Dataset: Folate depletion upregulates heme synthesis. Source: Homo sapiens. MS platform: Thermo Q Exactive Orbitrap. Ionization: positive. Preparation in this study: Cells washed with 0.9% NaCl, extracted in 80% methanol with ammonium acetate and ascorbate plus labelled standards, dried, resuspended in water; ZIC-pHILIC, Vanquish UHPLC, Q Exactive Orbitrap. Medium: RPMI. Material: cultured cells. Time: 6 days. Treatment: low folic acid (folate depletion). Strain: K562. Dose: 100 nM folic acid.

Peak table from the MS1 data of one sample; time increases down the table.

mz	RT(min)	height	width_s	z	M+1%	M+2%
460.270	1.79	3.1e5	9	-	-	-
98.984	1.79	2.8e5	15	-	-	-
460.145	1.83	1.3e6	11	-	-	-
356.352	1.83	1.2e6	19	-	-	-
228.150	1.83	8.4e5	9	-	-	-
376.087	1.87	1.3e6	13	-	-	-
432.114	1.87	1.2e6	11	-	-	-
393.114	1.87	1.1e6	11	-	-	-
544.341	1.87	1.1e6	17	-	-	-
568.340	1.87	1.1e6	17	1	38	-
358.077	1.87	1.0e6	11	-	-	-
570.356	1.87	1.0e6	15	1	32	-
203.055	1.87	9.4e5	17	-	-	-
235.081	1.87	8.9e5	11	-	-	-
546.356	1.87	7.1e5	13	-	-	-
316.321	1.87	6.6e5	15	-	-	-
241.071	1.87	6.0e5	9	-	-	-
243.685	1.87	5.4e5	13	-	-	-
215.128	1.87	5.3e5	9	-	-	-
390.104	1.87	3.9e5	9	-	-	-
358.368	1.87	3.7e5	13	-	-	-
403.135	1.87	3.6e5	9	-	-	-
550.387	1.87	2.9e5	9	-	-	-
308.134	1.87	2.1e5	6	-	-	-
316.103	1.90	1.5e6	24	-	-	-
289.103	1.90	1.5e6	30	-	-	-
303.071	1.90	1.4e6	11	-	-	-
228.196	1.90	1.4e6	19	-	-	-
358.113	1.90	9.5e5	26	-	-	-
330.337	1.90	8.4e5	24	-	-	-
158.154	1.90	6.5e5	15	-	-	-
494.325	1.90	6.5e5	15	-	-	-
370.077	1.90	6.0e5	13	-	-	-
123.081	1.90	5.9e5	13	-	-	-
379.171	1.90	5.6e5	13	-	-	-
376.124	1.90	4.8e5	24	-	-	-
482.325	1.90	4.7e5	13	-	-	-
386.108	1.90	4.0e5	17	-	-	-
480.345	1.90	3.5e5	11	-	-	-
446.130	1.90	2.8e5	11	-	-	-
